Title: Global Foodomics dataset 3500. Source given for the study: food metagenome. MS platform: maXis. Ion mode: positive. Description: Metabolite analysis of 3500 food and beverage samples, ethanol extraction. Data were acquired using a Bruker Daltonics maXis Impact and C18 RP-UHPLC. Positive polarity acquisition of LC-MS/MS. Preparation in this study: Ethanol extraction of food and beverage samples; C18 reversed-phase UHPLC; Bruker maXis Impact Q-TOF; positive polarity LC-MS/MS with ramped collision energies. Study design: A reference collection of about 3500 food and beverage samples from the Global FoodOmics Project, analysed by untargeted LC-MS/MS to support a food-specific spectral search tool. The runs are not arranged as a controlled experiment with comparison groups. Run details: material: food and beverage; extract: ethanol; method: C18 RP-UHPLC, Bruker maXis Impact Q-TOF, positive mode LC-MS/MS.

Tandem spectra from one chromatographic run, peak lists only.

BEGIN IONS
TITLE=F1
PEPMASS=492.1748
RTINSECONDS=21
102.055 4
104.053 29
105.056 2
133.031 40
134.035 3
137.045 3
148.059 4
150.058 100
151.060 7
152.055 18
153.041 3
365.103 2
END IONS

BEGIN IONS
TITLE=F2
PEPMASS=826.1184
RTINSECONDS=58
146.062 3
188.070 25
189.073 5
203.056 4
205.097 17
206.104 3
621.934 2
622.030 100
623.032 13
624.027 2
644.011 3
END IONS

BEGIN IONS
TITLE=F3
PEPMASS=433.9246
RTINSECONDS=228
119.048 8
129.139 2
147.044 100
203.118 5
204.102 66
218.117 4
221.128 6
274.191 4
275.176 20
292.202 44
END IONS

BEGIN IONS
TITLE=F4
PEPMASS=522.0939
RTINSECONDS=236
219.101 10
255.063 85
256.070 11
257.071 5
277.046 100
278.050 7
329.031 11
367.052 5
371.044 6
439.102 15
455.066 12
481.110 70
482.109 13
491.091 6
END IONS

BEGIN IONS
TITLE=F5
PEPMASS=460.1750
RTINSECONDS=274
145.028 17
177.054 100
240.078 12
248.129 31
249.082 8
299.054 75
300.063 11
337.096 10
341.066 13
447.154 10
448.163 33
460.176 28
END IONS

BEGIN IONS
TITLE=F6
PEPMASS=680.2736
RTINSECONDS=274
177.055 9
248.125 7
249.129 3
337.108 4
460.177 100
460.676 59
461.181 21
461.681 4
462.182 3
463.187 11
479.148 3
497.156 4
515.172 7
END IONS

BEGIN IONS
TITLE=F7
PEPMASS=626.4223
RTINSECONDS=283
227.174 2
415.970 2
456.988 2
476.991 2
477.991 2
478.990 3
540.000 3
541.008 10
542.014 3
559.022 3
622.027 4
623.031 100
624.033 25
626.428 4
END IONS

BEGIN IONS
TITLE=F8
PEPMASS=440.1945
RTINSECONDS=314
117.035 5
145.028 85
146.027 7
149.061 13
177.055 100
178.059 23
201.051 5
308.067 26
309.073 6
325.115 5
351.089 14
422.159 7
END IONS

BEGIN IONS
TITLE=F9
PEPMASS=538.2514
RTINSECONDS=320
145.028 5
177.055 7
502.226 10
520.241 17
521.242 6
538.252 100
END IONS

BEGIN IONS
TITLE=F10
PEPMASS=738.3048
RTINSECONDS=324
109.029 96
127.039 40
169.048 96
331.099 45
347.091 28
381.074 29
423.080 85
441.098 30
461.127 46
479.232 46
488.241 54
497.076 58
523.129 100
644.019 29
END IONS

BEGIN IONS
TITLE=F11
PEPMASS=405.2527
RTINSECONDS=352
174.092 6
178.124 9
188.099 16
308.161 6
319.146 20
332.163 31
333.165 12
334.172 7
347.175 17
349.191 100
350.193 22
375.207 9
390.232 7
405.254 28
END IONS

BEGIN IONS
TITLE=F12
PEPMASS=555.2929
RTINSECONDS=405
85.102 5
95.087 5
98.984 16
104.107 12
155.010 100
156.014 4
184.073 74
185.074 4
198.973 7
239.237 9
313.275 38
314.276 9
401.287 4
473.199 5
END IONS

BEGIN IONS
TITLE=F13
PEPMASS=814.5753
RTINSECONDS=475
86.096 3
146.981 15
184.073 100
185.073 7
609.531 5
628.531 3
631.506 14
632.507 9
755.498 47
756.503 23
757.487 4
757.514 4
811.594 3
814.573 32
END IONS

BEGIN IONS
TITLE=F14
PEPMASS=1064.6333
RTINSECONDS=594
152.069 7
220.037 15
250.047 6
268.058 4
430.114 5
466.134 8
599.503 100
600.507 41
601.510 8
740.516 3
818.535 18
819.533 9
1028.610 4
1064.620 5
END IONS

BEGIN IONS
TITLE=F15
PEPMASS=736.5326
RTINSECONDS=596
184.074 49
185.077 3
282.280 3
554.512 4
595.467 3
619.475 3
733.555 4
734.602 3
736.532 100
END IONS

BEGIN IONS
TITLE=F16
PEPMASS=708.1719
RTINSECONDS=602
184.073 22
223.063 7
299.058 11
300.067 10
301.061 11
340.290 16
341.295 11
355.062 10
356.078 8
357.067 16
358.073 9
364.260 7
432.086 9
708.169 100
END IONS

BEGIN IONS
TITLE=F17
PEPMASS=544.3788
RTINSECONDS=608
105.074 4
188.107 50
189.110 9
216.138 100
217.124 8
217.139 11
218.117 16
219.125 9
234.148 88
235.153 23
END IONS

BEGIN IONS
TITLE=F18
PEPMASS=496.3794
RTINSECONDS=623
161.096 2
188.107 54
189.113 6
190.129 2
216.138 96
217.141 20
218.118 13
219.123 7
234.148 100
235.151 17
494.566 93
496.382 2
END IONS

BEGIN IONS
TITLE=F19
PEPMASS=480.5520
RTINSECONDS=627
70.525 5
480.550 100
END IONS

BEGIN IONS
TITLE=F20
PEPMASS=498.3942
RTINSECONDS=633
172.077 2
173.085 5
186.090 2
188.108 10
189.110 3
201.115 87
202.117 11
216.138 100
217.143 14
234.148 3
482.369 3
494.563 2
495.570 51
496.572 9
END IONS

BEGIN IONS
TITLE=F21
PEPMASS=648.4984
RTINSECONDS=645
202.121 13
336.158 14
349.165 29
350.173 12
351.181 14
362.177 11
364.190 25
614.459 9
615.465 60
616.468 28
617.475 9
630.487 100
631.491 57
632.493 10
END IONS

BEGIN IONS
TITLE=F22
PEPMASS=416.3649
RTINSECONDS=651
123.082 5
150.068 12
151.075 100
152.080 18
177.097 5
191.108 22
416.365 19
END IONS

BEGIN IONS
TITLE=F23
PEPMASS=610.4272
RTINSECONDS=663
149.094 5
204.101 100
205.104 14
337.168 27
338.169 6
348.159 5
352.188 4
362.179 8
369.158 19
370.162 5
392.220 9
526.333 32
527.337 10
610.425 28
END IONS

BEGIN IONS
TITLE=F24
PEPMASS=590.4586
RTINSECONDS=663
280.102 6
294.114 14
295.117 16
308.126 27
309.135 11
350.171 5
364.192 6
378.204 5
392.223 5
406.237 7
407.242 6
448.285 8
490.333 5
590.457 100
END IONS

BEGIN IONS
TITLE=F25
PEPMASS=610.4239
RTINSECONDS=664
165.092 7
204.102 100
205.105 16
310.307 11
337.167 28
362.175 13
363.175 7
369.157 11
370.166 7
392.221 7
458.275 6
526.329 39
527.342 11
610.425 26
END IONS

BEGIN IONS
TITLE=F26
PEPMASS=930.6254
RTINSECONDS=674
184.075 3
337.165 4
359.198 4
591.366 6
601.515 7
707.442 4
908.126 3
926.605 7
926.946 9
927.274 6
927.614 7
928.144 4
928.657 4
930.618 100
END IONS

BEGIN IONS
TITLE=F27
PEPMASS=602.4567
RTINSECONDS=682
321.139 9
322.145 5
323.152 10
338.178 6
341.351 4
391.212 6
446.268 7
503.342 5
516.353 8
531.373 4
572.411 5
587.435 7
588.450 7
602.458 100
END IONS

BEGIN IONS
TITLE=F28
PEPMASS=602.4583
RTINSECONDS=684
321.127 9
322.137 9
348.151 6
391.214 6
474.305 5
502.328 8
516.352 7
531.368 5
587.429 10
599.509 5
600.447 5
602.457 100
END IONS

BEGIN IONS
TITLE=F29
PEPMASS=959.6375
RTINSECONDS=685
175.131 4
316.212 3
533.333 4
621.418 3
649.411 3
707.457 5
765.482 3
766.505 3
795.536 3
881.583 3
903.748 3
957.142 5
957.673 4
959.639 100
END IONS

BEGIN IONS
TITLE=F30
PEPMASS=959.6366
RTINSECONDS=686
87.043 6
115.077 4
307.263 4
475.292 5
533.336 5
591.380 6
707.445 4
765.487 4
903.761 6
904.755 4
957.665 4
959.640 100
END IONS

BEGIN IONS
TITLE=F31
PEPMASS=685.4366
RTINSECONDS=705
685.436 100
END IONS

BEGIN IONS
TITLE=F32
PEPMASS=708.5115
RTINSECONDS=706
439.201 14
440.208 3
495.266 75
496.271 22
497.271 4
551.329 99
552.332 41
553.335 7
607.391 100
608.394 46
609.397 8
663.455 89
664.457 48
665.459 12
END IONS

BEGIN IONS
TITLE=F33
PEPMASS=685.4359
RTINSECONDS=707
685.435 100
END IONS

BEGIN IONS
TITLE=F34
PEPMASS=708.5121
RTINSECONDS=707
439.204 15
440.209 3
495.266 73
496.269 24
497.267 3
551.328 100
552.332 33
553.335 5
607.392 94
608.394 47
609.396 11
663.455 72
664.457 40
665.458 7
END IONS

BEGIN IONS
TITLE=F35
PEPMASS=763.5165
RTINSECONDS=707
98.073 2
101.071 85
102.074 6
184.073 100
185.076 8
760.586 8
761.588 6
END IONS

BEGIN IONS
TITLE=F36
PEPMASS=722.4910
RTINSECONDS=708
439.204 4
495.267 22
496.268 5
551.329 20
552.332 8
607.392 17
608.395 7
663.453 11
664.458 7
685.436 100
686.438 32
687.441 2
END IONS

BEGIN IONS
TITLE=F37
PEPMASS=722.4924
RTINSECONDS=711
184.074 3
439.202 4
495.264 14
551.328 18
552.331 6
607.396 22
608.395 7
663.453 14
664.453 6
685.343 3
685.436 100
686.440 33
718.972 8
719.482 4
END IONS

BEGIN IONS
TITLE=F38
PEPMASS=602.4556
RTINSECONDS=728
188.107 4
204.102 21
323.152 5
348.165 4
355.143 6
404.226 5
446.274 6
474.302 5
503.342 4
516.348 10
517.353 5
530.373 4
544.377 3
602.456 100
END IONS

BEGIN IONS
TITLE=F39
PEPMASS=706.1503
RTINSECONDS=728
117.091 7
380.249 5
389.251 5
447.284 6
641.512 47
642.522 14
643.508 5
663.448 5
679.452 5
690.810 5
706.147 100
END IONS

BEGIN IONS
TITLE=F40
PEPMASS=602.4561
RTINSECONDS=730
204.101 13
205.105 9
322.144 5
323.148 14
348.154 6
404.224 6
446.272 8
516.349 12
544.379 6
602.457 100
END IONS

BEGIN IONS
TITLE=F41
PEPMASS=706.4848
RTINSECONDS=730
380.749 4
467.306 4
505.333 4
641.508 7
642.516 6
690.131 4
706.485 100
END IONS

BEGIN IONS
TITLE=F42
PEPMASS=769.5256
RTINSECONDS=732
184.074 21
707.492 6
766.263 8
769.520 100
END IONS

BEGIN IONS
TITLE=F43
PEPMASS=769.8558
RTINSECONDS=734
184.071 13
766.578 4
769.860 100
END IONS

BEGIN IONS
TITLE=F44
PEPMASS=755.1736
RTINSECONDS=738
184.074 100
432.271 2
753.552 3
755.178 69
END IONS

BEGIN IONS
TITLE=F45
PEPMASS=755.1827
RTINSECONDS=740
184.073 100
755.180 73
END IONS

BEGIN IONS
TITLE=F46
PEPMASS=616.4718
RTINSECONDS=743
149.096 10
165.089 5
204.101 15
337.165 8
338.174 4
362.175 11
369.160 7
427.359 4
460.291 6
488.316 6
516.349 4
530.362 6
531.366 3
616.471 100
END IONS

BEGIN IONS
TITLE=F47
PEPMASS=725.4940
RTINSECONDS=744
438.290 7
510.322 6
685.434 41
686.440 17
722.226 13
722.478 12
723.486 5
725.485 100
END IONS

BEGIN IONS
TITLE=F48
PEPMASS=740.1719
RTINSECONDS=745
184.077 12
599.506 24
736.489 26
736.731 38
736.989 50
737.239 15
737.478 15
737.990 7
740.173 100
END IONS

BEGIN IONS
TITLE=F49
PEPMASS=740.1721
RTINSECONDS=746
184.074 21
599.501 12
600.514 6
736.474 16
736.736 55
736.981 51
737.236 36
737.489 28
738.499 7
740.164 100
END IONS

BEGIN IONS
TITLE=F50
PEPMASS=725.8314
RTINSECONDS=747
438.279 6
452.294 6
467.309 7
685.438 39
686.435 13
722.216 12
725.831 100
END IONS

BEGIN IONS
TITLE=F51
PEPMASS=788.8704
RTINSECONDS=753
184.072 20
417.266 5
525.344 5
617.511 8
618.509 5
785.273 5
785.516 13
785.589 4
786.016 8
786.512 8
786.610 4
788.867 100
END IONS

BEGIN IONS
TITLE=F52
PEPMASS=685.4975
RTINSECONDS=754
90.976 6
617.512 100
618.515 64
619.519 9
682.573 4
683.444 3
END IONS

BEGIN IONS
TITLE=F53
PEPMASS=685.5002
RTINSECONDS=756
90.978 5
617.511 100
618.515 49
619.515 17
END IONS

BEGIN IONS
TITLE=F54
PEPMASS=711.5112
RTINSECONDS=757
90.976 6
551.323 4
643.526 100
644.530 52
645.536 11
END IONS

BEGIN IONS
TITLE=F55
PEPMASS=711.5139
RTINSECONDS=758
90.976 3
643.528 100
644.530 41
645.529 11
END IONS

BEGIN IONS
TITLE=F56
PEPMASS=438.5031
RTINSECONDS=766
436.494 3
438.502 100
END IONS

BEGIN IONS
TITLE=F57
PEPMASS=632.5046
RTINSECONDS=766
201.119 5
202.119 10
216.137 13
217.146 6
349.181 5
616.472 34
617.473 10
632.503 100
END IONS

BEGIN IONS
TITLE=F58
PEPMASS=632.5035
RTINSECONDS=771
151.077 5
191.105 3
202.122 11
205.126 3
216.142 3
217.146 5
306.148 2
338.175 3
349.175 4
366.209 8
615.496 3
616.475 27
617.478 15
632.505 100
END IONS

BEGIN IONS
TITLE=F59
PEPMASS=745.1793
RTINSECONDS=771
175.133 4
184.070 11
409.267 4
438.293 8
467.312 5
496.832 3
729.492 4
745.175 100
END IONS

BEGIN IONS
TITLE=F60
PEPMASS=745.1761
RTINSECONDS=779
184.074 10
409.270 2
438.282 3
447.282 2
467.310 3
496.333 4
525.859 2
600.504 2
729.484 3
737.495 2
742.650 2
745.177 100
END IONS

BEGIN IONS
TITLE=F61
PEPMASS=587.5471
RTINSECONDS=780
586.572 1
587.395 2
587.548 100
END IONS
